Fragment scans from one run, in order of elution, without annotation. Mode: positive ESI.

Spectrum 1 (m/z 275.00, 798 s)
247.2067 (27), 215.8667 (100), 204.9926 (97), 83.0876 (31)

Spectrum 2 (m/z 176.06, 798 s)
160.1064 (100), 145.0932 (71), 132.0780 (45), 131.0757 (45), 92.8973 (57)

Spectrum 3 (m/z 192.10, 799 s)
192.1434 (100)

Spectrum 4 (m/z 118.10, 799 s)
89.9374 (14), 76.9312 (25), 72.9353 (13), 71.9282 (8), 61.9259 (12), 59.9310 (14), 59.0728 (29), 58.0647 (100), 55.9325 (10)

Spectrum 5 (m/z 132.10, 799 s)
103.9533 (33), 102.9534 (5), 90.9021 (4), 62.9291 (100), 61.9276 (23)

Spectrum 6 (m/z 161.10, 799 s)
146.0851 (100), 133.0634 (11), 118.0392 (14), 114.9571 (27), 105.0688 (7), 105.0334 (26), 104.0527 (19), 77.0331 (34)

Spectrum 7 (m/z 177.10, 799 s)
158.9574 (16), 149.0246 (100), 141.0772 (20), 135.9253 (94), 128.0674 (19), 94.8976 (48), 91.0518 (12), 59.9282 (10), 57.9333 (10), 55.0582 (10)

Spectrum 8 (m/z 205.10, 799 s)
159.1167 (19), 149.0304 (9), 149.0246 (14), 123.1027 (16), 123.0787 (100), 121.0300 (8), 77.0410 (26)

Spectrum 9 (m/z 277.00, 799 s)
193.1604 (100), 185.1246 (33), 183.0400 (49), 175.1481 (48), 171.1334 (31), 159.0918 (61), 150.9682 (15), 91.0569 (23), 57.9386 (9)

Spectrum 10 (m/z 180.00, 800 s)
108.0789 (73), 73.0297 (100)

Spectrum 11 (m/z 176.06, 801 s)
146.0949 (76), 144.0775 (100), 130.0661 (48)

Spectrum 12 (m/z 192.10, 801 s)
192.1449 (75), 192.1073 (100)

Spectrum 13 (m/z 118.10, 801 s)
89.9375 (8), 76.9341 (18), 72.9383 (12), 61.9292 (16), 59.9300 (19), 59.0726 (20), 58.9413 (6), 58.0651 (100)

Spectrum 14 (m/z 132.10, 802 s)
132.0984 (20), 103.9599 (6), 90.9365 (8), 89.9414 (8), 73.9434 (5), 72.9335 (11), 71.9283 (10), 62.9282 (100), 61.9286 (14)

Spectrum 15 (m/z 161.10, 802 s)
161.0990 (100), 146.0772 (41), 133.0589 (19), 117.0530 (6), 73.9288 (10), 57.9339 (9)

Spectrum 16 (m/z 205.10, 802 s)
149.0210 (17), 128.0577 (5), 123.0795 (100), 77.0396 (6), 67.0523 (6)

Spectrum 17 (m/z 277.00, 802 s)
219.1724 (90), 217.8579 (90), 177.1227 (20), 165.0687 (39), 123.0793 (34), 119.0823 (100)

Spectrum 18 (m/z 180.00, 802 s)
108.0802 (100), 79.0558 (51), 73.0237 (66)

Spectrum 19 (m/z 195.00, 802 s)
167.0693 (86), 149.0598 (30), 139.0369 (6), 123.0789 (8), 121.0277 (68), 95.0482 (100), 93.0352 (16), 77.0384 (44), 65.0374 (7), 51.0235 (8)

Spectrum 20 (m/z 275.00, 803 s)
257.2271 (100), 199.1454 (44), 159.0821 (20), 127.8804 (53), 119.0906 (68)

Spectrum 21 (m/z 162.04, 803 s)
146.0942 (37), 144.0698 (4), 116.0731 (47), 98.9604 (10), 79.0551 (6), 73.0284 (100), 70.0664 (24)

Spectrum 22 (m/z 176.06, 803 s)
160.1081 (100)

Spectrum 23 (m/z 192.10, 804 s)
134.0924 (100), 109.0657 (26)

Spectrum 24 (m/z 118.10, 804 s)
76.9342 (30), 75.9425 (5), 72.9357 (10), 71.9290 (15), 61.9290 (8), 59.9301 (24), 59.0727 (31), 58.0649 (100)

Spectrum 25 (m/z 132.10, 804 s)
103.9578 (49), 73.9385 (8), 67.9348 (4), 62.9285 (100)

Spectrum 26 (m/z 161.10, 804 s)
146.0974 (30), 146.0850 (45), 133.0637 (100), 105.0660 (76), 91.0577 (35), 89.0338 (35), 87.0451 (23)

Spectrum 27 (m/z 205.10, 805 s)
149.0226 (4), 145.1026 (4), 123.0784 (100), 117.9534 (7), 108.0523 (9), 67.0535 (10)

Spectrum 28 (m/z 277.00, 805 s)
235.1657 (83), 231.1685 (55), 219.1505 (27), 191.1440 (100), 129.0732 (41), 123.0527 (40)

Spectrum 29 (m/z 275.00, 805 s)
215.8561 (100), 205.0045 (39), 133.9274 (63), 127.8939 (31), 125.8699 (31)

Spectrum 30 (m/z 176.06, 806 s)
160.1118 (100), 130.0695 (33), 57.9335 (5)

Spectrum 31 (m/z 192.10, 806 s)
160.9088 (26), 146.0566 (100), 64.9255 (67)

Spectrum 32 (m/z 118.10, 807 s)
89.9404 (6), 76.9337 (15), 72.9359 (24), 71.9304 (13), 61.9278 (12), 59.9303 (14), 59.0738 (23), 58.0646 (100), 57.9323 (4)

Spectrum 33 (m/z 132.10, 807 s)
103.9582 (19), 103.9504 (5), 102.9561 (7), 90.9028 (20), 63.9271 (10), 62.9288 (100), 61.9270 (18)

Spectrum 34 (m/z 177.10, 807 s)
149.0300 (31), 149.0207 (100), 135.9266 (98), 98.9543 (14), 94.8986 (78), 77.0364 (26), 65.0380 (35), 59.0454 (17), 57.9378 (33), 55.9323 (16)

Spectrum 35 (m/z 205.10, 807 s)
187.1171 (6), 149.0206 (17), 123.0800 (100), 116.0626 (4), 95.0864 (5), 67.0523 (5), 57.9351 (4)

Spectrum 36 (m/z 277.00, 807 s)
235.1757 (50), 231.2095 (100), 221.1162 (49), 217.8643 (49), 217.8539 (24), 199.0381 (93), 177.0891 (66), 121.0878 (72), 91.0515 (94), 57.0704 (62)

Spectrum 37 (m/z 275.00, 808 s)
193.1180 (100), 173.1329 (27), 171.8768 (18), 159.9790 (9), 140.0742 (24), 125.8692 (8), 107.0884 (7), 105.0647 (21), 55.0569 (10)

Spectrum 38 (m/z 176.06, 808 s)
149.1132 (76), 146.0975 (100), 144.0844 (99), 93.9006 (60)

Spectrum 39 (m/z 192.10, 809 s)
192.1481 (100)

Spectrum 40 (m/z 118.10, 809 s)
76.9322 (22), 72.9372 (18), 71.9338 (6), 61.9266 (10), 59.9300 (24), 59.0731 (27), 58.0647 (100), 55.9327 (5)

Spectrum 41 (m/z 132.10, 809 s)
103.9543 (62), 102.9526 (5), 90.9058 (26), 73.9355 (8), 72.9366 (26), 62.9286 (100), 61.9258 (7)

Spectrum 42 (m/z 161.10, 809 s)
146.0892 (100), 145.0586 (22), 133.0664 (80), 115.0550 (30), 105.0673 (24), 77.0382 (8), 72.9370 (16)

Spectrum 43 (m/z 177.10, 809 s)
149.0227 (100), 135.9315 (34), 135.9209 (44), 121.0245 (26), 100.9624 (53), 98.9655 (12), 94.9024 (23), 94.8958 (23), 91.0584 (22), 65.0374 (38)

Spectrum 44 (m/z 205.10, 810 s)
149.0262 (13), 133.1055 (7), 129.0661 (5), 123.0798 (100), 98.9683 (6), 67.0549 (10)

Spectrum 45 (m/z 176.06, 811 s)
160.1119 (100), 93.9028 (38), 92.9035 (76)

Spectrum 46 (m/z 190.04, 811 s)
148.8959 (100)

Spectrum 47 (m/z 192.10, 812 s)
192.1680 (100), 192.1367 (100)

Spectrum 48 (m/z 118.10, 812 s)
100.9510 (6), 89.9415 (6), 76.9322 (26), 72.9357 (10), 61.9290 (14), 59.9299 (24), 59.0732 (28), 58.0644 (100), 55.9329 (6)

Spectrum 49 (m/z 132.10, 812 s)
103.9535 (53), 90.9048 (39), 72.9321 (10), 62.9290 (100), 61.9277 (10)

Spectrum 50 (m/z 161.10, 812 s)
161.0992 (100), 145.0747 (20), 133.1021 (13), 133.0676 (73), 116.0738 (24), 91.0637 (47), 74.9408 (19)

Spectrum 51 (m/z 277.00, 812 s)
221.1239 (100), 217.8579 (12), 165.0537 (58), 147.0397 (94), 119.0898 (4), 119.0521 (18), 57.0689 (23)

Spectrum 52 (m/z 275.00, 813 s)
187.1517 (100), 159.1284 (92), 125.8699 (55), 123.0753 (27), 113.0574 (78), 105.0689 (75)

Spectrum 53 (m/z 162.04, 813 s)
147.1044 (9), 146.0952 (6), 116.0698 (40), 98.9565 (5), 88.0710 (5), 73.0289 (100), 70.0646 (16), 58.9403 (13), 57.9344 (15)

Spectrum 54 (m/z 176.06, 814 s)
160.1097 (55), 146.0977 (26), 131.0754 (100), 93.8990 (85)

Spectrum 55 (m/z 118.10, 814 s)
76.9338 (22), 72.9345 (14), 61.9271 (12), 59.9296 (22), 59.0721 (25), 58.0658 (100), 55.9346 (8)

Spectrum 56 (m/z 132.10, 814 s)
103.9592 (15), 102.9528 (18), 90.8996 (10), 72.9378 (9), 62.9288 (100), 61.9268 (14)

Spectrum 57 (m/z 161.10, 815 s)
161.0962 (60), 146.0844 (100), 133.0668 (55), 77.0396 (14)

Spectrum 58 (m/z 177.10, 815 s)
149.0302 (8), 149.0199 (56), 135.9252 (100), 121.0282 (7), 94.8997 (43), 91.0548 (13), 77.0405 (11), 65.0487 (10), 65.0362 (25), 55.0523 (5)

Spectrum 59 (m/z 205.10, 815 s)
159.1137 (4), 145.9621 (6), 145.0920 (5), 123.0797 (100), 95.0825 (5), 91.0512 (4), 67.0523 (5)

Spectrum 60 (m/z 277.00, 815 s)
221.1181 (85), 206.9965 (31), 203.1035 (10), 183.0272 (39), 147.0450 (100), 136.0730 (8), 121.1004 (8), 105.0685 (7), 57.0709 (62)

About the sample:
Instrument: ABI Sciex 5600 TripleTOF
Run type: standard
Run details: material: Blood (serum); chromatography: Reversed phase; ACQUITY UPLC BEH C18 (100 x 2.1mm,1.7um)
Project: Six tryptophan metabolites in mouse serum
